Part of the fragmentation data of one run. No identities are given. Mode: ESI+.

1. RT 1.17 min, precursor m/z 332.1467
STRONG, 20-100%: m/z 105.034,149.061
WEAK, 0-20%: m/z 84.888,105.002,106.038,129.051,133.035,150.062,170.997,194.874,194.946,213.954,219.054,222.942,228.939,248.960,256.904,274.883,287.950,296.845,297.242,313.200

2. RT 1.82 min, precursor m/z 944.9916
STRONG, 20-100%: m/z 337.112,944.997
WEAK, 0-20%: m/z 183.108,233.073,660.976,676.797,724.764,753.527,802.733,828.641,884.909,922.019

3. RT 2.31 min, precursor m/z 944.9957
STRONG, 20-100%: m/z 183.105,233.081,480.476,611.182,945.006
WEAK, 0-20%: m/z 338.088,436.760,860.637,861.607

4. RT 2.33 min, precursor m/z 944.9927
STRONG, 20-100%: m/z 221.061,233.073,337.108,477.872,576.952,597.039,722.759,736.929,782.819,915.144

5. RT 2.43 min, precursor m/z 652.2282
STRONG, 20-100%: m/z 337.103,338.105
WEAK, 0-20%: m/z 105.033,185.085,214.113,234.078,338.948,339.117,345.051,346.175,350.780,378.787,387.044,414.014,469.063,477.096,483.342,533.826,550.801,560.538,589.004,597.705

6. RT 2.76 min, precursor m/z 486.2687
STRONG, 20-100%: m/z 127.085,155.081,360.703,380.223,409.229
WEAK, 0-20%: m/z 126.055,128.089,147.073,156.092,173.081,195.111,196.113,244.129,252.135,283.171,312.677,342.022,361.989,381.227,409.722,429.248,477.288

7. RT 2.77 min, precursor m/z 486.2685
STRONG, 20-100%: m/z 127.087,155.082,252.134,283.175,360.704,380.225,409.229
WEAK, 0-20%: m/z 98.062,126.053,128.091,147.079,167.116,186.124,195.111,244.127,312.178,312.674,349.187,409.734,458.261,477.282,486.275

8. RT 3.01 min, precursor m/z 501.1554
STRONG, 20-100%: m/z 501.156
WEAK, 0-20%: m/z 137.059,145.048,181.053,207.071,208.966,215.124,216.063,218.090,231.117,243.054,251.127,259.108,260.132,261.109,282.081,283.150,299.111,313.152,317.087,320.076,406.837

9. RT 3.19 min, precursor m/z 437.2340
STRONG, 20-100%: m/z 437.235
WEAK, 0-20%: m/z 137.041,151.022,153.057,155.095,178.070,181.049,181.085,197.014,197.084,199.035,229.074,235.055,251.124,259.052,268.093,279.105,329.083,342.990,374.010,385.003,390.175

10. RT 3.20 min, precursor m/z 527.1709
STRONG, 20-100%: m/z 281.138,283.149,525.287,527.174
WEAK, 0-20%: m/z 149.056,189.051,220.069,233.073,239.214,255.064,256.148,267.120,267.152,282.138,296.345,303.985,307.144,329.090,383.134,409.180,465.166,467.151

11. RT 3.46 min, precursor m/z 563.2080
STRONG, 20-100%: m/z 231.052,249.064,563.206
WEAK, 0-20%: m/z 147.041,161.069,163.075,201.035,202.060,203.051,204.074,205.081,213.040,249.108,251.126,289.058,307.058,321.123,337.104,353.130,354.139,383.146,387.134

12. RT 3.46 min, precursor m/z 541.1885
STRONG, 20-100%: m/z 541.188
WEAK, 0-20%: m/z 163.076,181.050,195.101,205.044,217.063,235.095,249.117,251.131,267.156,277.108,280.072,307.154,329.083,330.085,367.070,397.142,479.195,480.193,481.174,482.163,539.267

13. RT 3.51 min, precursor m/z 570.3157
STRONG, 20-100%: m/z 249.111,570.315
WEAK, 0-20%: m/z 181.051,195.063,201.090,219.101,233.121,249.063,250.113,251.032,265.149,267.122,267.157,291.120,295.149,309.176,321.129,327.208,337.113,339.172,365.127,401.169

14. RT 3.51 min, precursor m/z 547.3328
STRONG, 20-100%: m/z 231.054,249.065,337.102,338.105,545.203
WEAK, 0-20%: m/z 145.059,181.052,213.057,215.060,233.078,235.086,249.115,250.063,281.140,307.148,321.127,323.148,371.087,373.157,387.127,389.153,401.158

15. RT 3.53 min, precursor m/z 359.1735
STRONG, 20-100%: m/z 105.033,163.075,181.050,215.067,217.073,235.083
WEAK, 0-20%: m/z 95.048,105.072,109.031,145.018,174.061,177.095,180.059,192.956,199.066,203.054,214.120,223.065,231.821,233.063,247.099,345.057

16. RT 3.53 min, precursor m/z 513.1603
STRONG, 20-100%: m/z 181.049,451.148,513.161
WEAK, 0-20%: m/z 144.998,150.066,167.072,182.050,183.085,191.088,199.061,207.104,211.074,219.111,261.102,267.152,281.093,281.129,283.084,307.101,311.024,353.185,369.110

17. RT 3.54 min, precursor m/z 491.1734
STRONG, 20-100%: m/z 127.038,145.049,153.053,154.062,185.081,251.128,265.138
WEAK, 0-20%: m/z 97.030,103.040,109.028,131.048,197.075,205.084,219.108,233.078,249.077,251.089,261.107,275.092,281.131,282.078,293.100

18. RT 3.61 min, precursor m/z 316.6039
STRONG, 20-100%: m/z 105.033,149.061,167.069,247.048,249.111
WEAK, 0-20%: m/z 98.969,105.071,106.038,153.002,172.043,173.028,185.077,204.082,215.062,220.095,225.079,227.114,233.069,237.031,237.075,267.068,297.133

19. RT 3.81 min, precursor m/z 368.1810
STRONG, 20-100%: m/z 148.054,218.129,219.133,236.137
WEAK, 0-20%: m/z 128.058,133.099,148.081,149.132,155.084,163.071,215.018,220.138,222.034,227.056,233.030,237.149,265.034,275.062,275.123,308.162,349.199,366.140

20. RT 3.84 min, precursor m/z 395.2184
STRONG, 20-100%: m/z 80.057,89.062,112.990,136.087,141.069,165.091,166.073,167.066,178.093,181.054,187.078,209.048,215.020,226.149,231.049,244.072,269.095,293.076,300.108,335.137,337.160,393.187

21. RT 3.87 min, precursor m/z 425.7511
STRONG, 20-100%: m/z 133.086,161.058,167.070,181.047,225.144,285.091,403.198,423.192
WEAK, 0-20%: m/z 89.063,153.006,159.079,163.079,168.072,179.068,181.084,195.062,265.129,277.100,277.137,321.099,323.165,424.239

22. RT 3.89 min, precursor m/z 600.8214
STRONG, 20-100%: m/z 116.068,167.067,173.062,205.086,268.163,283.159,307.151,333.696,365.135,401.161,543.788,599.239
WEAK, 0-20%: m/z 137.098,186.095,193.084,249.182,288.139,290.096,301.108,337.106,338.107,435.152

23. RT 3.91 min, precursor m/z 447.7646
STRONG, 20-100%: m/z 89.058,133.085,147.037,177.109,189.109,210.114,223.078,232.132,245.066,247.090,248.089,249.113,258.079,259.176,261.106,263.075,267.114,279.117,283.173,327.134,445.182,446.189

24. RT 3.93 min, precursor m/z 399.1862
STRONG, 20-100%: m/z 211.087,229.091,247.100,248.105
WEAK, 0-20%: m/z 137.044,191.076,193.069,203.115,209.110,211.124,212.084,213.079,215.059,229.156,230.093,231.090,245.068,249.102,263.080,381.174,382.173,399.186

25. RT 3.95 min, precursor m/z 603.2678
STRONG, 20-100%: m/z 245.068,263.079,415.163
WEAK, 0-20%: m/z 189.043,227.060,228.063,246.072,247.070,247.102,264.083,281.089,365.130,399.189,416.167,417.162,433.174

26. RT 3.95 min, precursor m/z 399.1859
STRONG, 20-100%: m/z 211.088,229.091,247.103
WEAK, 0-20%: m/z 137.046,173.066,191.078,192.077,193.069,203.077,203.112,212.086,213.077,227.058,230.094,231.092,245.070,248.105,249.102,263.083,381.174,382.182,399.185

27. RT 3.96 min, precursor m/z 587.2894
STRONG, 20-100%: m/z 381.173,399.185,400.186
WEAK, 0-20%: m/z 163.038,181.050,227.061,229.092,247.103,263.079,264.089,322.117,337.100,351.196,353.183,365.125,382.188,383.173,397.235,401.181,402.186,415.159,427.074

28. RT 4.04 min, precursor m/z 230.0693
STRONG, 20-100%: m/z 105.033,149.060,160.990,179.001,197.012,215.022
WEAK, 0-20%: m/z 100.989,106.036,107.085,137.011,145.017,150.063,161.997,165.993,181.038,184.004,185.004,198.014,202.015,216.027,217.024,219.014

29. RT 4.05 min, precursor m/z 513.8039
STRONG, 20-100%: m/z 191.141,233.078,303.122,305.135
WEAK, 0-20%: m/z 133.086,133.097,137.098,149.061,177.110,181.051,209.152,230.068,234.086,274.109,283.025,283.165,301.993,303.085,306.142,307.153,511.139,512.146

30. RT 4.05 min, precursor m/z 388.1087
STRONG, 20-100%: m/z 105.033,181.047,215.022,230.069,267.055,285.065
WEAK, 0-20%: m/z 106.037,149.059,160.987,179.000,182.060,185.078,197.009,207.052,211.072,225.061,249.039,249.065,252.090,268.057,282.081,388.107

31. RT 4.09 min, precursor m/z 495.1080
STRONG, 20-100%: m/z 151.038,197.013,215.022,249.044,267.053,285.063,303.029
WEAK, 0-20%: m/z 149.060,154.061,160.990,179.000,181.047,182.053,185.081,233.032,233.080,279.139,283.154,285.021,286.067,297.150,305.032

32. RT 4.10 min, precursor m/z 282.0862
STRONG, 20-100%: m/z 105.032,149.055,179.003,181.033,197.011,199.052,200.048,201.046,211.076,212.081,215.024,227.058,253.119
WEAK, 0-20%: m/z 131.048,133.101,153.069,163.025,165.018,193.120,225.094,226.064,267.055

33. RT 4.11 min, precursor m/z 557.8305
STRONG, 20-100%: m/z 133.084,347.009,351.177,365.019
WEAK, 0-20%: m/z 155.099,177.112,188.102,191.143,221.137,232.129,233.075,245.089,283.169,285.060,301.052,316.038,347.151,349.163,351.213,363.118,366.023,368.018

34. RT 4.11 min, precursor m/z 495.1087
STRONG, 20-100%: m/z 151.039,179.001,185.081,211.077,215.023,237.090,267.053,279.137,285.062,297.147,303.028
WEAK, 0-20%: m/z 153.053,197.010,223.075,225.094,238.093,249.044,251.105,261.123,280.141,305.030,493.281

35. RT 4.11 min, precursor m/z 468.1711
STRONG, 20-100%: m/z 261.107,282.102,363.127
WEAK, 0-20%: m/z 121.026,151.041,185.080,206.049,213.069,213.093,215.024,228.068,233.077,258.083,264.088,267.086,269.089,279.129,285.065,303.106,364.123,371.113,465.237

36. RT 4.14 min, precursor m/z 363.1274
STRONG, 20-100%: m/z 105.035,132.902,133.065,137.059,147.044,165.088,185.051,190.131,195.069,207.046,207.071,215.023,258.082,259.138,267.053,273.097,281.064,282.099,285.067,325.111,347.187,361.165

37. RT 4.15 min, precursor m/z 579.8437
STRONG, 20-100%: m/z 89.060,133.085,177.110,265.136,267.154,337.101,365.132,366.137,367.170,369.153,421.154
WEAK, 0-20%: m/z 188.103,221.139,233.073,275.116,283.171,284.182,309.063,309.162,325.098,430.671,460.139

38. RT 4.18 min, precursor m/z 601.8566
STRONG, 20-100%: m/z 133.085,166.090,177.113,181.047,188.101,283.178
WEAK, 0-20%: m/z 89.059,155.098,167.073,210.115,221.133,261.114,297.831,301.111,305.139,337.110,345.129,365.130,366.135,391.205,393.183,593.848

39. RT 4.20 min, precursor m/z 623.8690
STRONG, 20-100%: m/z 133.087,177.113,181.047,188.106,221.138,283.158,337.100,622.035
WEAK, 0-20%: m/z 134.088,175.098,179.115,222.139,233.078,265.165,281.154,287.148,309.166,355.119,365.134,366.141,394.225,508.191

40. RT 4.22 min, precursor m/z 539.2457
STRONG, 20-100%: m/z 477.243,539.250
WEAK, 0-20%: m/z 149.059,167.107,207.092,216.098,233.084,251.092,253.075,289.041,311.078,337.099,342.076,345.112,347.091,387.099,435.089,437.194,451.177,478.242,521.247,537.231

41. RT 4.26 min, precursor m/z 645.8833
STRONG, 20-100%: m/z 643.235,644.245
WEAK, 0-20%: m/z 133.087,149.064,166.094,177.114,191.124,193.080,197.045,211.094,221.135,229.087,233.074,254.139,308.115,332.151,337.097,366.138,379.140,401.709,524.142,553.159

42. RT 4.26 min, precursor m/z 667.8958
STRONG, 20-100%: m/z 89.062,133.085,175.096,177.113,221.134
WEAK, 0-20%: m/z 197.127,212.079,307.173,311.224,318.099,325.196,329.024,351.176,351.213,365.026,365.137,379.165,397.248,419.233,440.092,455.073,554.589

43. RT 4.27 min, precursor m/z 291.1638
STRONG, 20-100%: m/z 175.081,193.091,209.068
WEAK, 0-20%: m/z 91.051,95.069,136.922,157.070,163.109,176.082,177.084,187.062,191.066,194.095,195.091,214.096,215.016,220.119,231.102,255.142,264.926,273.153,274.152

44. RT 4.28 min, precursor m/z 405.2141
STRONG, 20-100%: m/z 191.059,209.069
WEAK, 0-20%: m/z 105.032,138.974,155.037,160.991,173.049,175.150,181.043,193.040,209.018,210.072,215.023,225.058,227.076,232.100,269.119,307.143,308.157,379.095,389.197,405.218

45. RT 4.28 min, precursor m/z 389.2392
STRONG, 20-100%: m/z 193.092,209.067,273.155
WEAK, 0-20%: m/z 145.064,167.068,175.083,176.082,191.022,194.092,195.088,231.103,233.065,243.055,255.145,257.150,261.123,267.092,274.157,291.166,293.098,333.160,359.240

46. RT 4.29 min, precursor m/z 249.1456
STRONG, 20-100%: m/z 173.048,209.067
WEAK, 0-20%: m/z 105.033,105.069,110.976,116.062,131.089,134.973,148.117,154.091,155.039,160.990,162.107,164.108,165.039,174.000,191.054,191.121,192.874,215.024,227.076,246.915

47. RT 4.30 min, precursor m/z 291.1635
STRONG, 20-100%: m/z 193.092
WEAK, 0-20%: m/z 136.083,139.061,143.052,155.037,157.069,159.064,173.045,175.080,176.083,190.949,191.059,194.094,195.089,197.007,209.071,213.095,231.107,233.111,255.144,273.152,291.163

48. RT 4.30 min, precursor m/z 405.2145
STRONG, 20-100%: m/z 191.060,209.070
WEAK, 0-20%: m/z 118.999,128.983,151.074,155.035,173.047,181.049,205.085,208.074,210.073,211.081,219.104,227.082,276.085,285.079,307.140,335.158,343.188,376.186,387.166,389.190

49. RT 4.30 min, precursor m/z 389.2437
STRONG, 20-100%: m/z 193.091,209.069,389.249
WEAK, 0-20%: m/z 105.032,107.051,111.077,163.082,175.083,181.048,191.059,194.093,195.089,208.004,229.264,231.105,237.131,250.092,251.128,255.141,273.145,293.120,317.049

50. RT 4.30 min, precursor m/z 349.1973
STRONG, 20-100%: m/z 191.059,209.069,349.199
WEAK, 0-20%: m/z 105.077,126.056,133.017,143.105,152.043,155.035,173.016,173.051,181.039,193.096,199.042,206.080,207.128,210.083,225.064,232.088,250.097,293.170,310.071

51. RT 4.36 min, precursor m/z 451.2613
STRONG, 20-100%: m/z 107.051,123.045,142.140,160.988,175.092,179.003,197.016,203.058,215.020,225.086,233.078,251.128,267.091,270.140,317.157,367.196,391.213,393.184,433.217,433.256,449.209,449.248

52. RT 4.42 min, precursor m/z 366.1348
STRONG, 20-100%: m/z 106.066,114.037,116.067,146.063,149.054,160.042,163.072,174.050,207.102,213.062,232.059,243.102,247.089,249.144,259.087,265.093,274.063,328.202,333.094,334.088,364.189,366.140

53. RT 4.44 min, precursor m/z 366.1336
STRONG, 20-100%: m/z 91.059,105.032,106.067,123.038,143.088,160.041,181.118,189.100,191.106,195.054,225.110,236.104,245.124,247.128,249.108,249.149,251.077,267.158,287.078,295.079,333.094,366.137

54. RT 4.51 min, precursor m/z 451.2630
STRONG, 20-100%: m/z 449.252,451.262
WEAK, 0-20%: m/z 121.070,125.094,136.083,139.111,162.100,187.116,188.099,233.079,237.068,239.040,258.084,261.147,301.109,335.140,362.147,382.996,385.087,391.211,433.251,449.211

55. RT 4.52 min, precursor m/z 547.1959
STRONG, 20-100%: m/z 337.104
WEAK, 0-20%: m/z 99.046,148.082,187.071,195.018,233.077,234.082,240.098,245.114,249.145,254.939,269.172,271.022,273.187,321.166,335.180,338.103,367.191,375.174,413.116,443.103,468.892

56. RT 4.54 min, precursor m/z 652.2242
STRONG, 20-100%: m/z 337.102,338.106
WEAK, 0-20%: m/z 82.072,149.103,151.039,177.116,205.051,261.151,315.259,335.179,336.176,337.182,337.209,339.098,339.138,351.214,362.139,365.129,367.059,429.204,507.173,558.049

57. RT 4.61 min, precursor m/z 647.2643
STRONG, 20-100%: m/z 337.103
WEAK, 0-20%: m/z 133.062,149.060,151.040,179.027,181.049,210.116,217.079,221.092,233.077,248.133,300.091,333.158,335.128,335.179,336.185,337.145,338.134,350.209,365.193,367.205,385.257

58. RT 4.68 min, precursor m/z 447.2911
STRONG, 20-100%: m/z 447.294
WEAK, 0-20%: m/z 83.049,107.088,121.063,123.078,131.087,147.117,151.072,157.102,190.121,205.122,209.207,213.117,215.099,227.125,233.079,242.061,288.111,299.138,301.160,319.146,324.132

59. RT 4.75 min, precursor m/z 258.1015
STRONG, 20-100%: m/z 105.033,106.036,163.073
WEAK, 0-20%: m/z 107.087,111.081,119.034,135.069,137.044,140.048,160.913,161.014,167.070,173.011,197.052,198.014,202.016,202.068,205.044,215.020,221.155,241.103,247.065

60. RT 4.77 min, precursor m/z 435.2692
STRONG, 20-100%: m/z 79.058,105.034,111.086,139.072,157.063,169.096,173.117,178.058,192.053,208.108,235.104,249.144,251.122,252.125,254.963,270.905,335.189,350.948,377.229,392.993,417.235,433.247

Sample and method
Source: Homo sapiens
Instrument: maXis
Study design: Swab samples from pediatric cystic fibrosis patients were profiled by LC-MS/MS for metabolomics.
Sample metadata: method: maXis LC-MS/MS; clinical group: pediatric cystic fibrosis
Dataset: Pediatric CF samples
Keywords: Cystic fibrosis, pediatric
